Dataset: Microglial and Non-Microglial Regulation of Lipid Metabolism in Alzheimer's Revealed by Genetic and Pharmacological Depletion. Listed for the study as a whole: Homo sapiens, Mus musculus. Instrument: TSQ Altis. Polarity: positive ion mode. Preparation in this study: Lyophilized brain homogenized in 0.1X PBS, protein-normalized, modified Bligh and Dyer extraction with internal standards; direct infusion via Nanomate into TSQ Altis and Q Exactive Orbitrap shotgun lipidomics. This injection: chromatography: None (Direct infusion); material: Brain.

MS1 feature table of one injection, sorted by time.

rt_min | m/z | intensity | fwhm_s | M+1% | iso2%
5.14 | 864.3 | 4.4e5 | 258 | - | -
5.18 | 730.6 | 5.3e5 | 11 | - | -
5.18 | 748.3 | 4.9e5 | 22 | - | -
5.18 | 721.8 | 4.8e5 | 4 | - | -
5.19 | 814.2 | 6.5e5 | 8 | - | -
5.19 | 676.1 | 4.3e5 | 26 | - | -
5.20 | 870.7 | 4.8e5 | 17 | - | -
5.20 | 914.5 | 4.5e5 | 33 | - | -
5.20 | 889.7 | 4.3e5 | 9 | - | -
5.23 | 631.8 | 5.8e5 | 14 | - | -
5.23 | 678.9 | 4.4e5 | 257 | - | -
5.23 | 773.0 | 4.4e5 | 13 | - | -
5.23 | 760.9 | 4.3e5 | 11 | - | -
5.24 | 892.2 | 5.4e5 | 10 | - | -
5.24 | 725.4 | 4.7e5 | 280 | - | -
5.26 | 832.9 | 4.6e5 | 8 | - | -
5.26 | 724.6 | 4.6e5 | 10 | - | -
5.26 | 762.1 | 4.5e5 | 10 | - | -
5.26 | 674.7 | 4.4e5 | 26 | - | -
5.27 | 736.3 | 5.4e5 | 10 | - | -
5.27 | 778.7 | 4.6e5 | 5 | - | -
5.28 | 746.5 | 5.3e5 | 6 | - | -
5.28 | 903.9 | 4.5e5 | 16 | - | -
5.28 | 603.7 | 4.4e5 | 3 | - | -
5.30 | 846.3 | 5.0e5 | 15 | - | -
5.30 | 772.4 | 4.6e5 | 26 | - | -
5.30 | 934.4 | 4.6e5 | 6 | - | -
5.31 | 651.1 | 5.2e5 | 11 | - | -
5.31 | 609.7 | 4.5e5 | 13 | - | -
5.31 | 901.6 | 4.3e5 | 11 | - | -
5.32 | 991.6 | 5.2e5 | 22 | - | -
5.32 | 989.4 | 4.8e5 | 29 | 86 | -
5.34 | 840.3 | 5.4e5 | 5 | - | -
5.35 | 853.5 | 5.1e5 | 26 | - | -
5.35 | 771.4 | 4.8e5 | 11 | - | -
5.35 | 945.4 | 4.8e5 | 45 | - | -
5.35 | 946.7 | 4.6e5 | 9 | - | -
5.36 | 850.7 | 5.6e5 | 15 | - | -
5.38 | 907.4 | 5.6e5 | 15 | - | -
5.38 | 602.3 | 5.1e5 | 15 | - | -
5.38 | 952.7 | 4.8e5 | 320 | - | -
5.39 | 955.7 | 5.2e5 | 16 | - | -
5.39 | 747.6 | 4.7e5 | 8 | - | -
5.40 | 864.4 | 4.8e5 | 26 | - | -
5.40 | 844.4 | 4.4e5 | 31 | - | -
5.42 | 824.5 | 6.1e5 | 51 | - | -
5.42 | 849.6 | 5.2e5 | 10 | - | -
5.42 | 658.5 | 5.1e5 | 9 | - | -
5.42 | 618.9 | 4.6e5 | 47 | - | -
5.43 | 723.4 | 5.8e5 | 24 | - | -
5.43 | 915.9 | 4.8e5 | 4 | - | -
5.44 | 854.6 | 6.3e5 | 22 | - | -
5.44 | 869.5 | 4.8e5 | 27 | - | -
5.44 | 938.5 | 4.5e5 | 290 | - | -
5.46 | 754.1 | 6.2e5 | 20 | - | -
5.47 | 722.1 | 4.4e5 | 14 | - | -
5.48 | 954.1 | 5.5e5 | 66 | - | -
5.48 | 620.9 | 5.1e5 | 22 | - | -
5.50 | 900.7 | 5.5e5 | 12 | - | -
5.50 | 950.8 | 4.5e5 | 8 | - | -
5.50 | 904.2 | 4.4e5 | 12 | - | -
5.51 | 724.4 | 5.9e5 | 25 | - | -
5.51 | 847.4 | 5.1e5 | 283 | - | -
5.51 | 647.2 | 4.8e5 | 10 | - | -
5.51 | 958.4 | 4.5e5 | 48 | 76 | -
5.51 | 687.0 | 4.4e5 | 286 | - | -
5.51 | 905.5 | 4.3e5 | 27 | - | -
5.51 | 708.3 | 4.3e5 | 36 | - | -
5.52 | 890.4 | 5.1e5 | 13 | - | -
5.52 | 912.4 | 4.6e5 | 48 | - | -
5.52 | 971.5 | 4.5e5 | 328 | - | -
5.52 | 946.0 | 4.3e5 | 6 | - | -
5.52 | 979.5 | 4.3e5 | 22 | - | -
5.54 | 669.1 | 5.3e5 | 12 | - | -
5.54 | 848.2 | 5.3e5 | 9 | - | -
5.54 | 637.0 | 4.9e5 | 26 | - | -
5.54 | 839.0 | 4.7e5 | 8 | - | -
5.55 | 765.5 | 1.0e6 | 15 | - | -
5.55 | 840.6 | 6.9e5 | 18 | - | -
5.55 | 969.4 | 5.4e5 | 31 | - | -
5.55 | 723.9 | 5.1e5 | 6 | - | -
5.55 | 897.5 | 5.0e5 | 8 | - | -
5.55 | 651.6 | 4.9e5 | 47 | - | -
5.55 | 618.3 | 4.5e5 | 14 | - | -
5.56 | 896.7 | 5.4e5 | 7 | - | -
5.56 | 717.4 | 4.7e5 | 50 | - | -
5.56 | 716.4 | 4.3e5 | 16 | - | -
5.58 | 753.7 | 6.5e5 | 8 | - | -
5.58 | 926.6 | 4.6e5 | 49 | - | -
5.59 | 669.4 | 5.8e5 | 108 | - | -
5.59 | 924.2 | 5.5e5 | 30 | 76 | -
5.59 | 639.7 | 4.8e5 | 21 | - | -
5.60 | 662.8 | 4.3e5 | 22 | - | -
5.62 | 799.7 | 5.9e5 | 11 | - | -
5.62 | 679.5 | 5.5e5 | 24 | - | -
5.63 | 801.4 | 5.6e5 | 21 | - | -
5.63 | 967.6 | 5.1e5 | 16 | - | -
5.63 | 980.4 | 4.4e5 | 22 | - | -
5.64 | 870.4 | 4.6e5 | 38 | - | -
5.66 | 935.6 | 4.8e5 | 8 | - | -
5.66 | 936.4 | 4.8e5 | 15 | - | -
5.66 | 880.6 | 4.4e5 | 20 | - | -
5.67 | 729.3 | 4.4e5 | 21 | - | -
5.68 | 763.7 | 4.6e5 | 6 | - | -
5.68 | 866.7 | 4.6e5 | 18 | - | -
5.68 | 870.7 | 4.4e5 | 10 | - | -
5.68 | 913.4 | 4.3e5 | 26 | - | -
5.70 | 897.5 | 5.3e5 | 27 | - | -
5.70 | 899.8 | 5.2e5 | 7 | 73 | -
5.70 | 903.7 | 5.0e5 | 11 | - | -
5.70 | 852.3 | 5.0e5 | 21 | - | -
5.70 | 879.8 | 4.4e5 | 24 | - | -
5.71 | 894.5 | 6.1e5 | 28 | - | -
5.71 | 854.3 | 5.4e5 | 7 | - | -
5.71 | 824.9 | 4.5e5 | 6 | - | -
5.71 | 978.8 | 4.5e5 | 25 | 71 | -
5.72 | 848.3 | 7.4e5 | 9 | - | -
5.72 | 831.6 | 4.9e5 | 10 | - | -
5.72 | 633.6 | 4.6e5 | 45 | - | -
5.72 | 907.9 | 4.4e5 | 24 | 88 | -
5.72 | 633.1 | 4.4e5 | 22 | - | -
5.74 | 677.4 | 5.4e5 | 11 | - | -
5.74 | 676.8 | 5.3e5 | 28 | - | -
5.74 | 675.5 | 5.3e5 | 8 | - | -
5.74 | 672.9 | 4.8e5 | 62 | - | -
5.74 | 744.5 | 4.6e5 | 40 | - | -
5.75 | 919.5 | 5.0e5 | 13 | - | -
5.75 | 636.3 | 4.9e5 | 36 | - | -
5.75 | 895.3 | 4.9e5 | 10 | - | -
5.75 | 723.0 | 4.8e5 | 6 | - | -
5.75 | 734.8 | 4.5e5 | 14 | - | -
5.75 | 950.7 | 4.5e5 | 19 | - | -
5.75 | 923.2 | 4.3e5 | 22 | - | -
5.76 | 852.6 | 5.4e5 | 5 | - | -
5.78 | 830.7 | 5.7e5 | 14 | - | -
5.78 | 608.3 | 5.1e5 | 9 | - | -
5.78 | 609.4 | 4.9e5 | 6 | - | -
5.79 | 774.7 | 5.8e5 | 6 | - | -
5.79 | 823.4 | 5.4e5 | 316 | - | -
5.79 | 851.5 | 4.8e5 | 32 | - | -
5.79 | 611.3 | 4.5e5 | 11 | - | -
5.80 | 758.9 | 5.7e5 | 18 | - | -
5.80 | 877.8 | 4.7e5 | 12 | - | -
5.80 | 908.4 | 4.6e5 | 19 | - | -
5.80 | 658.8 | 4.5e5 | 46 | - | -
5.80 | 889.8 | 4.4e5 | 10 | - | -
5.80 | 827.2 | 4.3e5 | 6 | - | -
5.82 | 994.2 | 4.4e5 | 24 | - | -
5.82 | 876.1 | 4.3e5 | 6 | - | -
5.83 | 754.5 | 7.5e5 | 29 | - | -
5.83 | 722.4 | 6.7e5 | 93 | - | -
5.83 | 736.5 | 6.3e5 | 67 | - | -
5.83 | 938.5 | 5.6e5 | 28 | - | -
5.83 | 762.5 | 5.5e5 | 45 | - | -
5.83 | 869.5 | 4.8e5 | 10 | - | -
5.83 | 931.7 | 4.7e5 | 19 | - | -
5.83 | 708.3 | 4.6e5 | 21 | - | -
5.83 | 996.8 | 4.5e5 | 17 | - | -
5.83 | 918.6 | 4.4e5 | 38 | - | -
5.85 | 753.5 | 7.0e5 | 28 | - | -
5.85 | 724.3 | 5.7e5 | 16 | - | -
5.85 | 750.6 | 5.5e5 | 33 | - | -
5.85 | 647.6 | 5.2e5 | 32 | - | -
5.85 | 980.2 | 5.1e5 | 9 | 96 | -
5.85 | 983.3 | 4.9e5 | 31 | 73 | -
5.85 | 637.2 | 4.7e5 | 14 | - | -
5.86 | 765.5 | 1.0e6 | 25 | - | -
5.86 | 960.5 | 4.7e5 | 38 | - | -
5.86 | 653.4 | 4.7e5 | 70 | - | -
5.86 | 942.9 | 4.4e5 | 6 | - | -
5.87 | 921.6 | 5.3e5 | 34 | 93 | -
5.87 | 960.6 | 4.8e5 | 42 | - | -
5.87 | 945.8 | 4.5e5 | 7 | - | -
5.89 | 761.7 | 5.5e5 | 30 | - | -
5.89 | 691.4 | 4.7e5 | 47 | - | -
5.89 | 683.1 | 4.6e5 | 15 | - | -
5.89 | 934.6 | 4.5e5 | 25 | - | -
5.89 | 831.8 | 4.4e5 | 15 | - | -
5.90 | 732.6 | 4.5e5 | 84 | - | -
5.91 | 874.2 | 4.8e5 | 37 | - | -
5.91 | 976.0 | 4.5e5 | 21 | - | -
5.91 | 877.4 | 4.4e5 | 26 | - | -
5.93 | 772.5 | 5.6e5 | 42 | - | -
5.93 | 826.2 | 4.7e5 | 6 | - | -
5.93 | 996.6 | 4.6e5 | 9 | - | -
5.94 | 647.3 | 6.0e5 | 51 | 43 | -
5.94 | 903.3 | 4.8e5 | 51 | - | -
5.94 | 845.3 | 4.4e5 | 35 | - | -
5.95 | 891.4 | 5.0e5 | 316 | - | -
5.95 | 736.2 | 4.8e5 | 9 | - | -
5.97 | 847.9 | 5.5e5 | 14 | - | -
5.97 | 632.6 | 5.0e5 | 62 | - | -
5.97 | 858.8 | 4.8e5 | 9 | - | -
5.97 | 685.5 | 4.8e5 | 21 | - | -
5.98 | 746.6 | 6.6e5 | 21 | - | -
5.98 | 745.5 | 5.6e5 | 31 | - | -
5.98 | 603.5 | 5.2e5 | 22 | - | -
5.98 | 933.4 | 5.0e5 | 16 | - | -
5.98 | 862.4 | 4.7e5 | 46 | - | -
5.98 | 748.5 | 4.4e5 | 37 | - | -
5.98 | 613.5 | 4.3e5 | 35 | - | -
5.99 | 773.5 | 5.5e5 | 27 | - | -
5.99 | 723.1 | 5.0e5 | 14 | - | -
5.99 | 890.4 | 4.7e5 | 15 | - | -
5.99 | 710.4 | 4.5e5 | 19 | - | -
5.99 | 637.3 | 4.4e5 | 14 | - | -
5.99 | 711.1 | 4.3e5 | 7 | - | -
6.01 | 802.3 | 6.3e5 | 21 | - | -
6.01 | 867.4 | 6.2e5 | 9 | 77 | -
6.01 | 852.6 | 6.0e5 | 16 | - | -
6.01 | 923.7 | 5.4e5 | 38 | 82 | -
6.01 | 864.5 | 5.4e5 | 31 | - | -
6.01 | 889.2 | 5.1e5 | 18 | - | -
6.01 | 932.5 | 4.5e5 | 43 | - | -
6.02 | 960.2 | 6.3e5 | 7 | - | -
6.02 | 722.1 | 5.3e5 | 10 | - | -
6.02 | 976.5 | 4.3e5 | 46 | - | -
6.03 | 830.5 | 5.4e5 | 50 | - | -
6.03 | 679.3 | 5.4e5 | 30 | - | -
6.03 | 992.9 | 4.7e5 | 15 | - | -
6.05 | 840.7 | 6.3e5 | 11 | - | -
6.05 | 704.5 | 6.0e5 | 40 | - | -
6.05 | 641.2 | 5.1e5 | 22 | - | -
6.05 | 706.5 | 4.4e5 | 14 | - | -
6.06 | 815.8 | 5.3e5 | 7 | - | -
6.07 | 724.6 | 6.2e5 | 17 | - | -
6.07 | 854.1 | 5.2e5 | 5 | - | -
6.07 | 902.5 | 4.9e5 | 64 | - | -
6.07 | 603.6 | 4.6e5 | 11 | - | -
6.07 | 823.3 | 4.6e5 | 18 | - | -
6.07 | 633.2 | 4.3e5 | 7 | - | -
6.09 | 801.3 | 5.5e5 | 28 | - | -
6.09 | 696.4 | 4.8e5 | 65 | - | -
6.09 | 629.3 | 4.4e5 | 16 | - | -
6.09 | 997.3 | 4.3e5 | 18 | - | -
6.11 | 774.1 | 7.7e5 | 4 | - | -
6.11 | 747.4 | 5.1e5 | 29 | - | -
6.11 | 750.3 | 4.8e5 | 15 | - | -
6.11 | 894.1 | 4.7e5 | 14 | - | -
6.11 | 892.8 | 4.7e5 | 16 | - | -
6.11 | 844.3 | 4.3e5 | 23 | - | -
6.13 | 988.5 | 4.7e5 | 30 | - | -
6.13 | 748.8 | 4.6e5 | 18 | - | -
6.13 | 689.5 | 4.4e5 | 36 | - | -
6.14 | 838.3 | 6.3e5 | 12 | - | -
6.14 | 707.1 | 5.4e5 | 10 | - | -
6.14 | 733.1 | 5.0e5 | 14 | - | -
6.14 | 906.7 | 4.7e5 | 34 | - | -
6.14 | 903.7 | 4.3e5 | 28 | - | -
6.15 | 860.4 | 5.6e5 | 38 | - | -
6.15 | 919.3 | 5.0e5 | 28 | - | -
6.15 | 755.5 | 4.6e5 | 8 | - | -
6.15 | 884.2 | 4.6e5 | 36 | - | -
6.15 | 620.0 | 4.5e5 | 10 | - | -
6.18 | 902.0 | 6.7e5 | 15 | - | -
6.18 | 902.9 | 6.2e5 | 10 | - | -
6.18 | 900.4 | 5.3e5 | 21 | - | -
6.18 | 729.5 | 5.2e5 | 34 | - | -
6.18 | 858.4 | 5.1e5 | 77 | - | -
6.18 | 896.1 | 4.5e5 | 10 | - | -
6.18 | 950.8 | 4.5e5 | 19 | - | -
6.18 | 985.8 | 4.4e5 | 11 | - | -
6.18 | 636.8 | 4.4e5 | 6 | - | -
6.19 | 805.1 | 9.5e5 | 7 | - | -
6.19 | 731.4 | 4.7e5 | 38 | - | -
6.22 | 870.6 | 5.1e5 | 12 | - | -
6.22 | 945.6 | 4.8e5 | 25 | - | -
6.22 | 948.0 | 4.4e5 | 6 | - | -
6.23 | 603.2 | 5.1e5 | 14 | - | -
6.23 | 933.6 | 5.1e5 | 14 | 90 | -
6.23 | 651.4 | 4.8e5 | 31 | - | -
6.25 | 883.4 | 5.1e5 | 40 | - | -
6.26 | 876.2 | 6.2e5 | 10 | - | -
6.26 | 892.4 | 5.0e5 | 63 | - | -
6.26 | 676.6 | 4.9e5 | 38 | - | -
6.27 | 700.6 | 7.1e5 | 16 | - | -
6.27 | 632.9 | 5.9e5 | 6 | - | -
6.27 | 724.3 | 5.8e5 | 24 | - | -
6.27 | 633.6 | 5.2e5 | 18 | - | -
6.27 | 725.4 | 4.9e5 | 28 | - | -
6.29 | 869.6 | 5.4e5 | 30 | 51 | -
6.30 | 727.8 | 5.9e5 | 4 | - | -
6.30 | 824.6 | 5.6e5 | 8 | - | -
6.30 | 854.6 | 5.4e5 | 13 | - | -
6.30 | 729.8 | 5.0e5 | 8 | - | -
6.30 | 904.4 | 4.6e5 | 15 | - | -
6.31 | 637.0 | 4.6e5 | 14 | - | -
6.33 | 838.4 | 6.4e5 | 22 | - | -
6.33 | 878.5 | 5.3e5 | 22 | - | -
6.33 | 876.6 | 5.1e5 | 42 | - | -
6.33 | 881.8 | 4.7e5 | 19 | - | -
6.34 | 840.1 | 8.1e5 | 4 | - | -
6.34 | 723.5 | 6.4e5 | 55 | - | -
6.34 | 856.0 | 4.6e5 | 6 | - | -
6.35 | 641.4 | 5.0e5 | 28 | - | -
6.37 | 679.4 | 5.9e5 | 44 | - | -
6.37 | 938.1 | 4.5e5 | 33 | - | -
6.37 | 776.8 | 4.5e5 | 14 | - | -
6.38 | 734.2 | 5.9e5 | 6 | - | -
6.38 | 762.5 | 5.7e5 | 51 | - | -
6.38 | 637.4 | 5.3e5 | 34 | - | -
6.38 | 899.4 | 4.6e5 | 47 | - | -
6.39 | 823.6 | 5.4e5 | 27 | - | -
6.39 | 911.8 | 4.6e5 | 59 | - | -
6.39 | 942.7 | 4.4e5 | 59 | - | -
6.42 | 831.4 | 5.5e5 | 22 | - | -
6.42 | 974.0 | 4.5e5 | 13 | - | -
6.43 | 685.3 | 5.2e5 | 6 | - | -
6.43 | 616.4 | 4.4e5 | 36 | - | -
6.45 | 866.2 | 5.3e5 | 3 | - | -
6.45 | 946.6 | 5.3e5 | 29 | 68 | -
6.45 | 853.4 | 4.8e5 | 6 | - | -
6.45 | 901.4 | 4.5e5 | 90 | - | -
6.45 | 850.1 | 4.3e5 | 6 | - | -
6.45 | 878.3 | 4.3e5 | 12 | - | -
6.46 | 870.6 | 6.0e5 | 11 | - | -
6.46 | 815.7 | 5.4e5 | 9 | - | -
6.46 | 826.7 | 4.8e5 | 12 | - | -
6.46 | 954.4 | 4.5e5 | 17 | - | -
6.47 | 923.1 | 4.6e5 | 26 | - | -
6.49 | 924.7 | 5.6e5 | 10 | - | -
6.49 | 925.8 | 5.3e5 | 13 | - | -
6.49 | 929.1 | 4.7e5 | 9 | - | -
6.49 | 928.2 | 4.7e5 | 20 | - | -
6.50 | 966.5 | 4.5e5 | 22 | 84 | -
6.50 | 655.7 | 4.4e5 | 17 | - | -
6.51 | 847.4 | 5.0e5 | 64 | - | -
6.51 | 948.7 | 4.5e5 | 14 | - | -
6.51 | 982.2 | 4.5e5 | 62 | - | -
6.53 | 723.7 | 6.1e5 | 6 | - | -
6.53 | 996.0 | 4.6e5 | 23 | - | -
6.53 | 609.0 | 4.4e5 | 75 | - | -
6.54 | 850.5 | 8.1e5 | 52 | - | -
6.54 | 746.6 | 4.7e5 | 26 | - | -
6.54 | 994.4 | 4.6e5 | 6 | 98 | -
6.54 | 885.7 | 4.5e5 | 16 | 84 | -
6.55 | 760.2 | 6.4e5 | 10 | - | -
6.55 | 777.7 | 5.7e5 | 5 | - | -
6.55 | 771.9 | 4.9e5 | 15 | - | -
6.57 | 651.2 | 5.2e5 | 7 | - | -
6.57 | 897.6 | 5.1e5 | 6 | - | -
6.57 | 645.5 | 5.0e5 | 18 | - | -
6.57 | 892.2 | 4.8e5 | 13 | - | -
6.57 | 854.9 | 4.7e5 | 12 | - | -
6.58 | 691.5 | 4.6e5 | 18 | - | -
6.59 | 842.5 | 4.5e5 | 10 | - | -
6.59 | 752.8 | 4.4e5 | 5 | - | -
6.61 | 605.7 | 4.4e5 | 21 | - | -
6.61 | 607.1 | 4.4e5 | 11 | - | -
6.62 | 840.5 | 8.8e5 | 22 | - | -
6.62 | 894.8 | 4.7e5 | 10 | 80 | -
6.63 | 758.4 | 7.0e5 | 25 | - | -
6.63 | 822.0 | 5.5e5 | 14 | - | -
6.63 | 763.5 | 5.3e5 | 20 | - | -
6.63 | 730.1 | 4.7e5 | 19 | - | -
6.63 | 929.4 | 4.7e5 | 45 | - | -
6.63 | 747.1 | 4.3e5 | 6 | - | -
6.65 | 830.4 | 5.5e5 | 21 | - | -
6.65 | 928.4 | 4.3e5 | 24 | - | -
6.66 | 824.5 | 6.1e5 | 52 | - | -
6.66 | 972.3 | 4.6e5 | 20 | - | -
6.67 | 772.5 | 5.2e5 | 25 | - | -
6.67 | 724.6 | 5.0e5 | 8 | - | -
6.67 | 842.9 | 4.7e5 | 7 | - | -
6.67 | 943.5 | 4.5e5 | 105 | - | -
6.67 | 847.1 | 4.4e5 | 10 | - | -
6.67 | 665.8 | 4.4e5 | 14 | - | -
6.67 | 969.4 | 4.3e5 | 34 | - | -
6.69 | 697.4 | 5.3e5 | 59 | - | -
6.69 | 878.2 | 4.9e5 | 10 | - | -
6.69 | 802.8 | 4.6e5 | 5 | - | -
6.69 | 660.7 | 4.4e5 | 28 | - | -
6.70 | 725.2 | 4.7e5 | 18 | - | -
6.70 | 759.8 | 4.6e5 | 7 | - | -
6.70 | 889.6 | 4.4e5 | 6 | - | -
6.71 | 619.0 | 4.6e5 | 21 | - | -
6.71 | 924.2 | 4.4e5 | 15 | - | -
6.74 | 750.6 | 5.3e5 | 42 | - | -
6.75 | 938.5 | 4.7e5 | 34 | - | -
6.75 | 674.4 | 4.4e5 | 8 | - | -
6.77 | 764.6 | 7.5e5 | 11 | - | -
6.77 | 940.5 | 5.1e5 | 38 | - | -
6.77 | 748.6 | 4.8e5 | 24 | - | -
6.77 | 874.7 | 4.8e5 | 18 | - | -
6.78 | 917.4 | 4.9e5 | 54 | - | -
6.79 | 641.1 | 5.3e5 | 49 | - | -
6.81 | 824.6 | 6.2e5 | 4 | - | -
6.81 | 900.4 | 5.0e5 | 10 | - | -
6.81 | 914.5 | 4.5e5 | 21 | 90 | -
6.82 | 823.1 | 4.9e5 | 14 | - | -
6.82 | 846.0 | 4.6e5 | 6 | - | -
6.82 | 700.7 | 4.4e5 | 6 | - | -
6.83 | 826.1 | 4.7e5 | 13 | - | -
6.89 | 749.5 | 5.4e5 | 30 | - | -
6.89 | 648.4 | 5.2e5 | 5 | - | -
6.89 | 757.7 | 4.9e5 | 4 | - | -
6.89 | 653.2 | 4.4e5 | 5 | - | -
6.90 | 850.2 | 5.1e5 | 9 | - | -
6.90 | 761.7 | 5.1e5 | 7 | - | -
6.90 | 731.7 | 4.7e5 | 8 | - | -
